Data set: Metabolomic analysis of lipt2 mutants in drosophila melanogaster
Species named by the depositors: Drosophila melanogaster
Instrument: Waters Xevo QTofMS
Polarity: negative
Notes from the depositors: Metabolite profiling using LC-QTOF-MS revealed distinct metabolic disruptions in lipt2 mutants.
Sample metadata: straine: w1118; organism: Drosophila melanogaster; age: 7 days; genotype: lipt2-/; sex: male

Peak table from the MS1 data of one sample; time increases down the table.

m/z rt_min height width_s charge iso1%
96.970 4.15 8.1e0 6 - -
352.942 4.15 6.1e0 5 - -
240.970 4.17 7.7e0 8 - -
141.246 4.17 2.0e0 6 - -
85.026 4.19 5.1e0 6 - -
182.827 4.19 3.0e0 7 - -
242.076 4.19 3.0e0 6 - -
143.976 4.20 5.1e0 8 - -
86.060 4.20 2.0e0 5 - -
120.927 4.21 7.1e0 18 - -
105.014 4.21 4.1e0 5 - -
130.051 4.22 1.6e1 6 - -
160.932 4.22 1.2e1 13 - -
112.898 4.22 1.0e1 8 - -
201.966 4.22 7.1e0 4 - -
101.934 4.22 2.0e0 11 - -
249.054 4.23 1.7e1 4 - -
60.017 4.23 6.1e0 6 - -
201.097 4.23 4.1e0 6 - -
61.986 4.24 4.1e0 7 - -
134.941 4.26 1.4e1 8 - -
202.093 4.28 2.8e1 22 - -
92.928 4.28 1.4e1 10 - -
102.960 4.28 1.0e1 4 - -
238.997 4.28 7.1e0 5 - -
125.041 4.29 6.1e0 8 - -
450.912 4.29 2.0e0 8 - -
218.923 4.30 3.0e0 5 - -
134.945 4.31 1.4e1 15 - -
100.930 4.31 1.0e1 7 - -
155.870 4.31 3.0e0 4 - -
143.098 4.33 2.0e0 6 - -
118.925 4.35 2.2e1 7 - -
192.957 4.35 1.2e1 15 - -
87.010 4.36 1.0e1 8 - -
168.835 4.36 1.0e1 8 - -
134.943 4.37 1.8e1 4 - -
181.067 4.37 1.4e1 19 - -
160.936 4.37 1.2e1 6 - -
112.986 4.37 1.1e1 22 - -
130.941 4.37 1.0e1 5 - -
169.831 4.37 2.0e0 5 - -
116.971 4.40 2.3e1 14 - -
142.021 4.40 1.2e1 18 - -
74.940 4.42 1.0e1 13 - -
104.956 4.42 3.0e0 5 - -
242.075 4.43 4.1e0 6 - -
135.895 4.43 3.0e0 4 - -
87.044 4.44 2.7e1 4 - -
134.895 4.44 1.9e1 9 - -
197.807 4.44 1.6e1 13 - -
130.947 4.44 1.3e1 6 - -
240.971 4.44 9.1e0 7 - -
238.997 4.47 8.1e0 8 - -
101.027 4.47 4.1e0 4 - -
91.003 4.47 2.0e0 5 - -
119.035 4.48 2.2e1 17 - -
197.030 4.48 1.5e1 13 - -
195.814 4.49 1.2e1 9 - -
101.935 4.49 3.0e0 6 - -
118.971 4.50 8.5e0 6 - -
202.096 4.51 1.1e1 4 - -
102.959 4.51 9.1e0 11 - -
80.972 4.51 3.0e0 4 - -
320.997 4.51 3.0e0 6 - -
92.926 4.52 9.9e0 8 - -
96.970 4.52 8.6e0 10 - -
312.924 4.52 3.0e0 4 - -
182.074 4.52 2.0e0 6 - -
157.993 4.54 2.3e1 24 - -
242.794 4.54 3.0e0 5 - -
219.845 4.54 3.0e0 8 - -
136.892 4.55 1.0e1 4 - -
104.952 4.55 4.1e0 11 - -
128.957 4.56 2.0e1 13 - -
89.024 4.56 1.6e1 8 - -
130.944 4.56 1.5e1 4 - -
97.033 4.56 2.0e0 6 - -
174.827 4.57 1.1e1 4 - -
219.007 4.57 2.0e0 6 - -
202.987 4.58 2.0e1 27 - -
174.105 4.59 5.7e0 13 - -
80.918 4.59 3.2e0 4 - -
181.073 4.61 1.6e1 12 - -
421.071 4.61 6.1e0 7 - -
259.817 4.61 5.1e0 8 - -
117.928 4.61 4.1e0 8 - -
204.090 4.61 4.1e0 5 - -
135.895 4.61 3.0e0 5 - -
110.898 4.63 2.0e1 17 - -
114.053 4.63 7.1e0 10 - -
116.973 4.65 1.9e1 12 - -
170.832 4.65 1.6e1 12 - -
100.936 4.65 1.4e1 8 - -
137.026 4.65 1.3e1 7 - -
101.026 4.65 3.0e0 7 - -
299.003 4.66 5.1e0 6 - -
156.100 4.66 3.0e0 5 - -
160.933 4.68 1.8e1 6 - -
202.094 4.69 1.6e1 6 - -
60.018 4.69 7.1e0 3 - -
117.018 4.70 1.3e1 12 - -
199.803 4.70 1.0e1 13 - -
112.899 4.70 6.1e0 6 - -
130.945 4.71 1.4e1 5 - -
125.036 4.71 3.3e0 6 - -
100.932 4.72 1.2e1 15 - -
155.870 4.72 2.0e0 8 - -
80.972 4.72 2.0e0 8 - -
144.974 4.73 1.4e1 4 - -
242.963 4.73 7.1e0 6 - -
135.046 4.73 4.1e0 5 - -
119.032 4.75 1.7e1 5 - -
112.986 4.76 1.2e1 11 - -
174.112 4.76 3.0e0 5 - -
116.928 4.77 1.4e1 7 - -
118.926 4.78 2.9e1 17 - -
102.957 4.78 8.2e0 13 - -
128.036 4.78 3.4e0 4 - -
197.810 4.80 1.4e1 5 - -
136.888 4.80 7.1e0 4 - -
80.972 4.80 2.0e0 8 - -
195.810 4.82 1.3e1 11 - -
170.837 4.82 1.0e1 9 - -
111.030 4.83 4.1e0 5 - -
217.049 4.84 1.9e1 7 - -
156.104 4.84 4.1e0 11 - -
96.969 4.85 1.0e1 13 - -
74.940 4.85 8.1e0 20 - -
105.019 4.85 8.1e0 8 - -
111.020 4.86 8.1e0 6 - -
137.891 4.86 2.0e0 6 - -
144.967 4.87 2.0e1 6 - -
172.831 4.87 8.1e0 4 - -
130.940 4.89 1.1e1 6 - -
78.959 4.89 5.1e0 6 - -
136.894 4.89 4.1e0 4 - -
159.059 4.89 3.0e0 6 - -
169.012 4.90 2.0e1 11 - -
125.001 4.90 1.1e1 6 - -
160.939 4.91 2.8e1 8 - -
184.984 4.91 2.2e1 6 - -
116.970 4.91 2.0e1 24 - -
137.898 4.91 4.1e0 4 - -
89.024 4.93 1.6e1 11 - -
94.923 4.93 8.4e0 9 - -
159.116 4.93 2.0e0 6 - -
96.926 4.93 2.0e0 12 - -
254.963 4.94 6.9e0 6 - -
154.995 4.94 6.7e0 4 - -
269.088 4.94 5.1e0 6 - -
162.839 4.94 3.0e0 5 - -
92.930 4.96 1.0e1 37 - -
142.022 4.97 1.1e1 5 - -
168.837 4.97 9.1e0 9 - -
179.856 4.97 4.1e0 4 - -
203.988 4.97 3.0e0 4 - -
108.903 4.98 2.6e1 40 - -
206.052 4.98 1.6e1 6 - -
110.900 4.99 2.3e1 27 - -
160.938 4.99 1.5e1 11 - -
102.955 4.99 9.1e0 5 - -
105.017 5.00 6.1e0 4 - -
401.115 5.00 2.0e0 5 - -
130.945 5.01 1.6e1 3 - -
142.019 5.01 1.2e1 4 - -
88.010 5.01 8.1e0 4 - -
103.042 5.01 6.7e0 3 - -
128.955 5.03 1.4e1 4 - -
116.928 5.04 1.2e1 5 - -
352.955 5.04 9.1e0 10 - -
112.984 5.05 1.3e1 7 - -
114.050 5.05 4.1e0 8 - -
219.041 5.06 1.2e1 5 - -
322.964 5.07 3.0e0 6 - -
134.893 5.08 1.5e1 8 - -
137.043 5.08 2.0e0 5 - -
202.093 5.10 1.5e1 8 - -
156.107 5.10 7.1e0 12 - -
174.829 5.10 6.1e0 9 - -
176.867 5.10 3.0e0 6 - -
200.096 5.11 2.6e1 8 - -
170.833 5.11 2.3e1 19 - -
134.943 5.11 1.3e1 13 - -
172.832 5.12 1.8e1 19 - -
223.014 5.13 4.1e0 7 - -
488.165 5.14 1.1e1 6 - -
349.963 5.14 4.1e0 6 - -
108.901 5.17 2.8e1 6 - -
197.810 5.17 1.1e1 10 - -
254.966 5.17 9.1e0 15 - -
60.021 5.17 6.6e0 16 - -
130.946 5.18 2.0e1 31 - -
89.023 5.18 1.4e1 4 - -
134.940 5.18 1.3e1 7 - -
74.940 5.18 9.1e0 7 - -
216.920 5.18 3.0e0 3 - -
61.021 5.18 3.0e0 3 - -
157.995 5.20 2.8e1 28 - -
185.037 5.20 9.1e0 4 - -
245.044 5.20 5.1e0 4 - -
175.064 5.21 5.1e0 6 - -
108.903 5.22 2.6e1 13 - -
144.974 5.22 1.1e1 8 - -
112.981 5.22 1.1e1 9 - -
102.955 5.24 1.2e1 14 - -
195.811 5.26 1.2e1 9 - -
352.932 5.26 5.1e0 6 - -
204.093 5.27 1.0e1 7 - -
202.987 5.29 2.5e1 5 - -
159.047 5.29 4.1e0 6 - -
119.034 5.31 2.3e1 6 - -
218.004 5.31 8.1e0 8 - -
71.013 5.32 1.3e1 4 - -
116.923 5.32 8.1e0 8 - -
73.030 5.32 6.1e0 6 - -
222.040 5.33 1.1e1 4 - -
120.931 5.33 8.1e0 9 - -
134.946 5.34 2.0e1 4 - -
145.052 5.34 1.4e1 5 - -
125.042 5.34 4.1e0 5 - -
78.960 5.34 2.0e0 3 - -
158.992 5.35 2.9e1 9 - -
136.885 5.35 7.9e0 6 - -
284.987 5.35 3.0e0 2 - -
135.593 5.35 3.0e0 4 - -
60.022 5.36 7.1e0 6 - -
115.042 5.38 3.0e0 6 - -
87.050 5.38 2.0e0 7 - -
188.972 5.39 5.1e0 11 - -
134.893 5.40 2.1e1 5 - -
197.030 5.40 1.2e1 7 - -
336.965 5.40 7.0e0 7 - -
242.963 5.40 5.1e0 10 - -
60.015 5.40 4.4e0 5 - -
177.069 5.40 3.0e0 4 - -
181.073 5.41 1.7e1 8 - -
314.979 5.41 6.1e0 10 - -
174.824 5.41 5.1e0 8 - -
135.046 5.42 1.1e1 5 - -
450.922 5.42 3.0e0 5 - -
102.960 5.43 1.0e1 6 - -
134.898 5.47 1.3e1 4 - -
202.099 5.48 1.3e1 6 - -
120.927 5.48 8.1e0 5 - -
217.051 5.49 2.3e1 12 - -
134.943 5.49 1.6e1 15 - -
132.945 5.50 2.9e1 6 - -
128.958 5.50 2.0e1 15 - -
228.161 5.50 1.0e1 14 - -
74.939 5.50 1.0e1 8 - -
104.952 5.50 5.1e0 5 - -
100.934 5.52 1.9e1 16 - -
117.021 5.52 1.8e1 7 - -
200.096 5.52 1.8e1 9 - -
238.988 5.52 6.1e0 6 - -
60.019 5.52 5.1e0 18 - -
118.971 5.53 9.1e0 6 - -
147.062 5.53 4.1e0 6 - -
110.899 5.54 2.4e1 13 - -
134.893 5.54 1.8e1 4 - -
190.019 5.54 1.8e1 11 - -
143.976 5.54 8.1e0 5 - -
257.809 5.54 6.1e0 5 - -
112.896 5.54 6.1e0 6 - -
157.994 5.55 1.8e1 4 - -
168.833 5.55 9.1e0 6 - -
172.832 5.56 1.7e1 5 - -
74.943 5.56 9.1e0 21 - -
195.807 5.56 6.1e0 5 - -
116.926 5.56 5.1e0 6 - -
197.031 5.57 1.4e1 22 - -
170.833 5.59 1.7e1 12 - -
200.100 5.59 1.6e1 3 - -
87.009 5.61 2.1e1 19 - -
160.711 5.61 2.0e0 4 - -
125.042 5.62 7.0e0 8 - -
170.836 5.63 1.5e1 5 - -
130.942 5.64 1.9e1 15 - -
136.886 5.64 8.1e0 6 - -
112.987 5.66 1.6e1 10 - -
160.933 5.68 1.2e1 5 - -
192.961 5.68 8.1e0 6 - -
104.957 5.69 4.1e0 5 - -
258.766 5.69 3.0e0 6 - -
200.099 5.70 2.1e1 8 - -
218.012 5.70 1.3e1 7 - -
118.971 5.71 1.2e1 11 - -
240.966 5.71 8.1e0 7 - -
147.068 5.71 7.1e0 7 - -
134.894 5.73 2.0e1 6 - -
190.019 5.74 2.7e1 10 - -
157.995 5.74 2.0e1 15 - -
172.832 5.74 1.2e1 5 - -
143.979 5.74 6.1e0 7 - -
242.959 5.74 4.1e0 10 - -
314.894 5.74 3.0e0 5 - -
301.060 5.75 4.1e0 7 - -
142.021 5.76 1.3e1 7 - -
134.896 5.76 1.1e1 6 - -
94.928 5.76 7.1e0 6 - -
108.901 5.77 2.7e1 37 - -
102.957 5.77 1.3e1 15 - -
134.946 5.78 1.2e1 3 - -
89.023 5.81 1.1e1 11 - -
103.043 5.81 8.1e0 3 - -
119.310 5.81 2.0e0 6 - -
120.560 5.82 2.0e0 7 - -
277.872 5.83 3.0e0 4 - -
192.954 5.84 1.1e1 8 - -
120.928 5.84 9.1e0 14 - -
195.810 5.84 9.1e0 8 - -
103.010 5.84 3.0e0 4 - -
352.945 5.85 9.1e0 7 - -
254.968 5.85 9.1e0 6 - -
179.057 5.85 3.0e0 6 - -
217.995 5.87 4.1e0 4 - -
134.060 5.87 3.0e0 5 - -
99.009 5.88 2.8e1 9 - -
181.070 5.88 1.8e1 15 - -
497.961 5.88 4.1e0 4 - -
400.002 5.89 1.3e1 6 - -
133.050 5.90 2.6e1 8 - -
398.945 5.90 3.0e0 12 - -
87.047 5.91 2.6e1 6 - -
96.972 5.91 8.1e0 12 - -
240.966 5.92 9.1e0 11 - -
229.151 5.92 3.0e0 6 - -
197.036 5.94 1.0e1 6 - -
117.152 5.94 3.0e0 6 - -
159.997 5.94 2.0e0 6 - -
398.945 5.95 3.0e0 12 - -
224.978 5.95 3.0e0 11 - -
202.989 5.96 2.1e1 22 - -
99.047 5.96 8.1e0 13 - -
119.033 5.97 2.2e1 6 - -
60.021 5.97 8.7e0 6 - -
89.021 5.97 8.1e0 7 - -
384.994 5.98 2.5e1 6 - -
87.009 5.98 1.4e1 18 - -
144.969 5.98 7.1e0 5 - -
131.030 5.98 7.1e0 2 - -
352.950 5.99 6.1e0 6 - -
201.089 6.01 1.3e1 6 - -
142.020 6.01 9.1e0 5 - -
105.021 6.01 5.1e0 6 - -
170.079 6.01 3.0e0 4 - -
134.890 6.02 1.3e1 6 - -
144.976 6.02 1.2e1 12 - -
130.949 6.03 1.2e1 6 - -
197.807 6.03 7.1e0 5 - -
178.940 6.03 3.0e0 5 - -
156.099 6.03 3.0e0 4 - -
219.045 6.04 1.0e1 16 - -
114.050 6.04 5.1e0 7 - -
103.000 6.04 3.0e0 3 - -
200.097 6.06 2.2e1 6 - -
227.977 6.06 3.0e0 4 - -
134.895 6.08 1.8e1 8 - -
120.930 6.08 6.2e0 6 - -
132.867 6.08 3.0e0 7 - -
202.090 6.09 1.4e1 9 - -
183.007 6.09 4.1e0 8 - -
314.969 6.09 4.1e0 5 - -
101.025 6.10 4.1e0 6 - -
336.953 6.10 4.1e0 5 - -
116.972 6.11 2.1e1 22 - -
92.925 6.11 8.1e0 6 - -
60.018 6.11 8.0e0 6 - -
74.939 6.12 1.0e1 17 - -
238.997 6.12 8.1e0 5 - -
94.926 6.12 8.1e0 6 - -
254.973 6.12 7.1e0 8 - -
240.972 6.12 5.3e0 7 - -
298.998 6.12 3.0e0 6 - -
110.899 6.13 1.9e1 20 - -
157.993 6.15 2.9e1 38 - -
112.986 6.15 2.0e1 29 - -
201.022 6.17 6.1e0 6 - -
116.891 6.17 3.0e0 5 - -
134.942 6.19 1.6e1 6 - -
199.801 6.19 5.1e0 4 - -
136.890 6.19 4.1e0 3 - -
142.017 6.20 1.6e1 7 - -
102.957 6.20 1.1e1 5 - -
197.803 6.20 7.1e0 8 - -
89.025 6.23 1.3e1 14 - -
168.837 6.23 7.1e0 6 - -
118.927 6.24 2.3e1 15 - -
131.032 6.24 3.0e0 5 - -
128.958 6.25 1.8e1 34 - -
202.984 6.25 1.5e1 7 - -
91.004 6.25 4.1e0 5 - -
181.068 6.26 1.9e1 8 - -
133.015 6.26 6.1e0 4 - -
111.026 6.26 5.8e0 8 - -
101.021 6.26 5.1e0 7 - -
100.937 6.27 1.1e1 4 - -
254.969 6.27 6.1e0 5 - -
73.031 6.27 6.1e0 7 - -
